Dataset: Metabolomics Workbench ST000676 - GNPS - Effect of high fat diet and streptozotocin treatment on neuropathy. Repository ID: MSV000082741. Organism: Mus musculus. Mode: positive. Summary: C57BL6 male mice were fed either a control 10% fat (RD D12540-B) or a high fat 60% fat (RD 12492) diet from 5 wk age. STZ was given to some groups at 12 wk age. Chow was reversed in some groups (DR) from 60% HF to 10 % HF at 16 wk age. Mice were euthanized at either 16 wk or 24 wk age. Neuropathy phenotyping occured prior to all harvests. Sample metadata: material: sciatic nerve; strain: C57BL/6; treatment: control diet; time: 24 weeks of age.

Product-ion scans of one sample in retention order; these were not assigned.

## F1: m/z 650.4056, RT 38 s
119.086=5
203.144=1
219.173=45
234.188=1
236.133=3
236.177=1
236.201=2
281.146=2
387.187=1
415.208=12
432.233=2
432.243=2
437.196=5
438.200=1
453.163=4
454.183=1
455.157=3
650.401=100

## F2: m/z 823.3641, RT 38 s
409.162=18
437.193=100
823.367=41

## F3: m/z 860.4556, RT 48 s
119.086=6
133.100=4
281.137=3
295.150=2
415.212=23
429.226=100
432.238=12
445.248=2
446.251=65
473.264=2
474.283=3
675.626=4

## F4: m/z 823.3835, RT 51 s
407.180=3
408.189=5
409.170=36
437.193=100
438.197=7
439.199=5
453.171=3
455.172=2
823.379=76

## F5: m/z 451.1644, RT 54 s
119.085=2
120.088=2
165.029=1
175.015=3
227.045=1
231.076=1
275.066=2
313.115=1
321.037=1
331.129=13
339.042=2
369.188=1
377.093=6
387.193=6
395.100=16
433.158=7
434.181=8
451.164=100

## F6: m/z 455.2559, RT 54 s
59.063=28
240.152=1
283.279=1
453.736=1
455.252=100

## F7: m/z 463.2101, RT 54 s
59.063=13
119.084=3
120.088=3
135.078=1
136.088=1
283.134=1
284.143=1
341.015=1
342.020=2
381.107=2
403.237=1
417.208=1
418.220=11
422.174=5
422.198=1
446.124=3
446.255=1
463.211=100

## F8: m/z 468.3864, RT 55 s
89.060=2
133.087=3
175.015=3
184.073=19
239.150=13
275.066=3
283.173=8
321.030=3
331.131=21
377.092=10
387.192=9
395.101=28
427.142=10
433.151=7
433.346=6
451.165=100
451.367=12
468.391=34

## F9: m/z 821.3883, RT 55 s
407.182=89
437.193=100
453.165=5
479.242=2
821.384=57

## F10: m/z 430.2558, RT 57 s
88.112=20
115.076=3
119.085=3
133.064=61
133.098=1
251.125=65
263.128=3
279.124=10
367.197=2
385.202=12
395.187=3
413.196=24
430.256=100

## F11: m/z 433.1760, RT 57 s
107.085=2
119.085=33
120.089=16
133.064=8
134.068=5
135.080=14
136.083=8
281.138=10
282.140=14
398.204=3
415.214=5
416.216=100
433.179=5

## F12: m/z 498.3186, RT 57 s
60.084=1
89.059=2
100.114=4
101.112=2
102.128=44
177.111=1
239.149=3
283.169=8
309.133=1
372.977=8
375.318=2
438.194=9
438.229=2
463.360=4
481.178=13
481.360=4
481.395=4
498.319=100

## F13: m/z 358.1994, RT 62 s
59.061=5
88.112=3
91.056=6
149.024=11
193.123=3
205.085=8
221.109=3
253.157=3
256.963=23
274.977=2
305.290=3
313.143=30
341.094=68
341.210=3
341.261=2
341.271=2
341.346=3
358.202=100

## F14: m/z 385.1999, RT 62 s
59.064=4
88.116=2
105.070=3
119.088=3
133.065=100
171.122=3
235.133=8
251.126=36
264.954=3
324.978=3
367.192=15
368.394=5
385.201=10

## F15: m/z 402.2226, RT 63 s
59.062=2
88.113=4
105.070=3
133.064=100
235.133=18
251.127=70
367.190=6
385.203=37
402.220=16

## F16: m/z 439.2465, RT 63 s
83.051=5
102.130=2
111.045=5
119.086=100
133.063=7
133.073=4
211.116=3
261.109=63
263.129=12
277.093=4
305.173=14
361.205=2
379.043=3
379.202=3

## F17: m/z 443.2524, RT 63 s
59.063=15
74.104=1
95.048=1
119.086=8
120.092=4
129.058=1
147.119=3
234.124=1
263.127=12
264.131=15
301.141=1
302.146=1
322.961=1
361.184=1
382.971=1
397.203=1
398.199=23
443.254=100

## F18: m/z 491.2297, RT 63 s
59.063=13
85.025=1
119.082=1
135.081=1
136.086=2
145.057=1
146.978=1
221.110=1
409.206=1
432.212=7
432.248=2
456.240=4
473.283=1
474.281=1
474.300=4
491.236=100

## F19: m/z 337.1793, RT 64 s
59.063=100
105.071=2
119.088=4
133.064=18
159.118=9
187.109=8
201.048=3
214.958=2
279.100=6

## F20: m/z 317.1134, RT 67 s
57.073=4
81.068=3
98.974=4
110.108=4
149.129=5
155.139=4
236.240=8
246.227=10
254.250=6
256.964=18
257.978=4
263.240=4
264.241=15
281.244=16
282.249=100
299.268=10
300.262=59
317.115=91

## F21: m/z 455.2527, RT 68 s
59.062=36
314.228=1
314.242=2
397.193=1
438.239=2
455.250=100

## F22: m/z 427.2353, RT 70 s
59.062=100
88.113=31
104.992=14
119.088=37
133.064=27
165.131=10
187.119=8
283.092=17
286.239=31
286.269=14
293.144=24
345.232=7
365.196=15
382.331=16
391.322=8
395.188=30
409.267=16
410.300=12

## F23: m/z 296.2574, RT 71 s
121.028=3
149.023=100
205.084=18
279.157=27
296.256=10

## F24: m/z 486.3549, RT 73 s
71.066=1
88.112=32
119.084=5
133.066=4
299.155=2
335.184=2
387.198=2
399.248=7
420.192=2
427.225=2
433.097=2
441.223=9
441.239=4
451.357=1
469.243=5
469.283=1
469.346=2
486.355=100

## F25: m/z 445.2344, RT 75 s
59.062=21
119.084=4
121.062=3
133.082=2
166.097=3
178.120=2
210.124=2
296.989=2
315.188=8
316.179=13
324.953=3
342.912=2
363.187=3
399.242=3
400.253=7
428.226=3
428.312=37
445.235=100

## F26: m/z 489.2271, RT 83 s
59.062=20
105.071=1
119.085=3
120.090=2
133.063=4
135.079=1
232.106=1
249.111=5
250.114=5
309.161=1
369.173=1
375.132=1
392.355=1
415.221=2
416.212=5
431.180=2
472.275=9
489.227=100

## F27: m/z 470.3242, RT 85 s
88.112=5
113.064=2
327.224=5
350.168=10
411.248=100
429.203=2
435.340=4
453.353=3
470.322=98

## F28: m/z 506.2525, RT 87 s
105.071=18
119.049=4
249.112=13
293.103=3
365.266=63
369.170=12
383.141=6
489.222=100

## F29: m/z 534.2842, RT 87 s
88.112=3
105.072=6
249.107=7
369.171=6
383.137=2
383.152=3
413.158=2
433.180=2
474.215=2
475.203=2
475.226=3
475.260=2
489.222=31
493.103=7
517.233=4
517.271=1
517.341=3
534.285=100

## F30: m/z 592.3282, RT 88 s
119.085=13
129.054=1
133.064=2
251.152=1
279.122=5
314.275=1
367.186=1
413.184=4
449.253=1
503.159=1
532.324=5
533.259=4
533.278=2
547.266=17
574.432=1
575.391=5
575.421=5
592.328=100

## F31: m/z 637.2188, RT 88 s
59.064=9
266.977=1
341.082=2
342.096=7
349.166=2
359.156=4
359.198=2
437.196=4
517.093=3
517.353=20
535.129=6
574.261=2
577.349=1
577.362=3
577.387=4
577.415=3
620.277=1
637.223=100

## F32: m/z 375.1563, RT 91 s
59.062=4
129.067=2
133.064=3
133.097=1
141.068=2
141.076=1
142.077=22
155.083=1
157.100=34
173.055=43
225.091=24
256.965=3
326.254=3
340.290=2
357.286=2
358.261=2
358.299=3
375.156=100

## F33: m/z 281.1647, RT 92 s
121.027=3
122.030=2
123.033=3
149.022=56
150.027=88
151.028=100
205.087=5
206.090=8
207.089=20
281.165=28

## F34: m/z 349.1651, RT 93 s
71.063=18
88.114=6
185.965=6
194.883=12
199.103=5
267.164=100
285.169=10
286.895=14
296.921=4
308.177=8
308.194=16
313.938=2
314.220=4
314.921=25
331.947=2
331.968=3
332.279=6
332.296=4

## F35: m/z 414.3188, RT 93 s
59.062=13
88.111=14
119.058=6
119.087=8
121.067=12
133.064=15
133.082=5
165.090=16
209.114=8
263.125=13
271.154=93
301.135=10
301.155=7
347.261=7
365.299=7
379.325=5
397.197=31
397.296=100

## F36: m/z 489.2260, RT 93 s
59.065=9
105.071=20
119.048=5
119.093=2
135.079=3
211.077=3
249.111=7
281.140=2
349.190=5
350.217=9
369.172=5
416.199=7
416.228=4
428.230=3
431.301=5
454.208=2
472.250=4
489.228=100

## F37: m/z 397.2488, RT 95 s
59.063=42
69.075=1
88.113=1
107.088=2
119.025=2
119.085=5
133.063=4
133.076=1
133.095=5
135.082=4
207.098=3
256.972=3
263.120=1
344.302=2
379.299=8
379.321=6
397.250=100

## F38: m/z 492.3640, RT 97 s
133.083=17
177.108=20
184.062=13
221.145=18
251.042=24
307.098=23
307.114=20
363.168=18
384.235=31
392.739=29
419.220=29
431.181=36
431.192=19
447.216=17
451.214=11
475.261=22
475.294=100
475.350=17

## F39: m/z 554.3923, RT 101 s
104.107=2
184.072=11
478.327=5
496.339=100
554.393=17

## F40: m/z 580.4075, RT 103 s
184.072=25
301.140=12
302.144=14
504.338=3
520.241=2
522.353=100
531.272=3
539.136=4
580.400=20

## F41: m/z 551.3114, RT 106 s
59.062=5
119.084=20
120.091=4
133.064=5
135.083=4
184.072=31
185.081=8
237.158=8
238.167=11
297.133=6
309.135=9
310.134=6
399.218=5
413.195=8
414.204=9
492.260=4
533.283=6
534.292=100

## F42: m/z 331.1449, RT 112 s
59.066=2
91.056=4
98.983=2
149.023=7
150.027=4
205.099=5
220.124=47
223.146=4
235.147=100
237.165=4
252.996=2
281.110=2
299.121=2
313.133=12
314.150=7
331.145=14

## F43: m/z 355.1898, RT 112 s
59.067=19
133.063=43
133.071=16
149.023=22
159.021=19
175.140=12
189.038=13
199.079=30
205.121=60
219.211=14
279.171=12
295.182=30
305.245=37
319.265=12
323.269=13
337.303=21
337.323=13
355.193=100

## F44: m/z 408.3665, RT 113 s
86.097=6
101.057=2
113.132=1
124.995=12
130.155=3
149.023=24
155.112=2
167.027=2
184.078=18
195.122=16
251.038=7
251.050=2
279.162=10
363.304=10
391.190=5
391.231=6
391.281=29
408.370=100

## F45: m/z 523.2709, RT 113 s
59.063=7
86.097=3
104.107=21
105.111=6
125.000=5
184.073=100
185.076=27
340.294=6
446.282=3
504.341=3
505.348=60
521.700=5

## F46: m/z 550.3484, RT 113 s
59.062=18
60.065=2
119.085=1
124.999=2
165.034=1
183.045=2
184.072=46
229.001=3
272.258=4
379.103=2
399.213=1
435.167=9
436.168=2
491.235=6
533.280=5
533.300=4
548.604=1
550.343=100

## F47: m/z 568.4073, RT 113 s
184.072=27
492.346=3
507.215=3
508.719=2
510.353=100
568.405=18

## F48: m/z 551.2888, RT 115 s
59.063=9
183.041=2
184.072=17
185.067=2
185.083=2
229.006=3
272.255=2
368.273=1
399.205=1
435.167=6
436.172=5
492.244=2
493.229=2
533.278=3
534.273=3
534.293=6
534.321=1
551.296=100

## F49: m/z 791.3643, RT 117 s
282.280=9
283.283=8
300.292=6
301.154=3
301.292=3
435.175=5
436.172=4
457.150=100
513.214=87
605.544=4
606.554=36
791.365=79

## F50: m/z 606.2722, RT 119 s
321.217=7
339.280=4
444.220=4
457.204=24
500.237=3
503.208=14
518.258=23
524.263=2
524.276=5
546.248=100
548.326=6
548.379=4
606.275=60

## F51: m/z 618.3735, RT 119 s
88.075=1
88.113=15
102.126=1
119.084=1
177.112=1
411.187=1
418.263=1
418.283=1
455.335=2
474.276=3
531.289=3
532.333=1
533.333=4
533.357=3
558.247=3
583.299=1
588.291=1
618.378=100

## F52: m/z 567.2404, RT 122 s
59.063=12
367.286=1
368.292=1
465.168=1
466.185=1
480.316=1
507.353=1
509.299=1
510.346=1
510.382=1
526.240=2
532.344=1
550.284=1
567.238=100

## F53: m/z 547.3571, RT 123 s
59.062=19
531.278=1
545.531=2
547.359=100

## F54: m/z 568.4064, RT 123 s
104.108=2
184.073=10
492.345=6
510.355=100
568.409=18

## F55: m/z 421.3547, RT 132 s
88.111=17
89.062=41
133.084=13
143.072=8
155.111=11
171.124=14
177.106=11
239.149=87
257.000=17
279.212=20
282.025=14
361.067=12
361.227=100
378.353=12
379.239=17
386.335=19
386.354=13
403.355=17

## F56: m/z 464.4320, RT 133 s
155.010=4
173.020=4
198.052=2
292.299=100
310.310=77
390.276=20
421.271=3
446.302=70
462.837=5

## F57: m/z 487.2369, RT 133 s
151.050=5
176.993=7
217.098=15
235.109=33
281.069=26
364.285=3
426.246=11
443.253=18
444.257=100
487.237=23

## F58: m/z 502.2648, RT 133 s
88.112=1
161.963=2
291.232=1
339.285=1
379.251=1
441.208=20
443.257=2
459.214=2
459.244=3
459.279=1
484.250=1
502.265=100

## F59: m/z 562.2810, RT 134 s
161.962=3
441.206=76
452.161=2
459.221=5
501.165=3
502.260=100
503.256=8

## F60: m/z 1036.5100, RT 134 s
119.084=3
397.200=5
506.361=20
531.273=100
532.281=3
532.349=2
533.281=3
548.298=47
780.407=4
780.475=11
976.411=3
1036.509=86

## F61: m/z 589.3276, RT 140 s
59.063=12
311.255=3
531.272=1
587.450=1
587.550=1
589.325=100

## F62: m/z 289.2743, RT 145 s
57.075=14
59.062=23
59.069=9
107.069=19
111.082=13
138.128=7
142.107=21
212.133=26
247.156=19
254.221=100
272.236=20
289.278=81

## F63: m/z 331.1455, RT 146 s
91.054=5
92.060=4
98.984=7
149.021=7
150.025=5
176.988=4
205.096=8
206.089=3
220.124=69
223.149=4
225.065=6
235.147=73
236.116=8
237.162=6
251.140=6
314.146=9
314.298=3
331.146=100

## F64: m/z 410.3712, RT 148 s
59.068=2
86.101=3
88.113=1
113.061=2
113.071=3
131.081=1
132.115=3
132.140=10
155.115=20
172.145=11
250.162=1
309.203=3
393.310=8
393.341=5
393.350=7
410.375=100

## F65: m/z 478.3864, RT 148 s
59.060=2
88.113=52
109.107=1
167.990=6
179.105=3
377.202=5
377.340=4
418.180=11
418.200=7
418.256=3
461.253=5
461.267=3
478.383=100

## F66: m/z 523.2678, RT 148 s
59.063=14
88.111=1
104.113=2
177.112=1
184.070=4
220.128=1
235.141=3
235.152=1
245.085=1
331.150=4
403.210=11
436.385=1
463.142=3
463.213=2
463.227=1
505.332=2
521.680=2
523.271=100

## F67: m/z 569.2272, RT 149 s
184.072=1
301.145=3
428.338=1
439.163=2
466.233=3
466.254=1
487.198=3
509.252=1
509.320=1
510.367=1
511.179=1
511.351=5
524.346=1
524.386=3
525.214=3
533.301=1
552.337=1
569.231=100

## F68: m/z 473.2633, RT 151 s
59.063=12
85.033=1
195.033=1
284.108=1
295.197=1
301.142=3
353.249=1
413.207=1
413.255=1
413.266=2
438.244=1
455.372=1
456.438=1
473.266=100

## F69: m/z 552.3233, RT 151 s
59.065=1
88.113=17
184.074=1
235.142=1
235.160=1
279.167=1
331.142=3
465.216=2
476.224=5
476.235=1
492.315=1
494.248=2
494.270=2
496.326=1
511.184=1
535.306=3
550.570=1
552.322=100

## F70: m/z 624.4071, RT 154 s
59.063=11
174.986=3
279.168=1
341.298=1
392.280=1
465.240=6
502.301=3
520.291=4
526.276=4
542.258=4
562.331=12
564.170=6
566.358=1
624.415=100

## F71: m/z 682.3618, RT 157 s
525.176=2
581.241=12
637.305=23
680.191=1
682.361=100

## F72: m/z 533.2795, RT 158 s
119.085=19
120.088=10
121.091=2
133.064=4
134.065=2
135.073=1
235.141=1
236.152=1
263.127=2
264.130=2
307.120=1
398.209=2
399.208=4
412.182=3
412.198=2
413.185=4
473.210=2
533.279=100

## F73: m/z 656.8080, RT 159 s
337.024=2
525.177=4
526.184=5
527.185=8
581.242=18
582.243=9
583.248=37
584.252=3
637.304=58
638.301=4
639.310=100
640.308=12
654.332=9
656.806=25

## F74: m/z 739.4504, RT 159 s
102.091=9
102.128=96
103.088=24
103.132=19
553.239=6
581.250=5
582.245=34
637.282=5
637.311=18
638.311=100
659.285=8
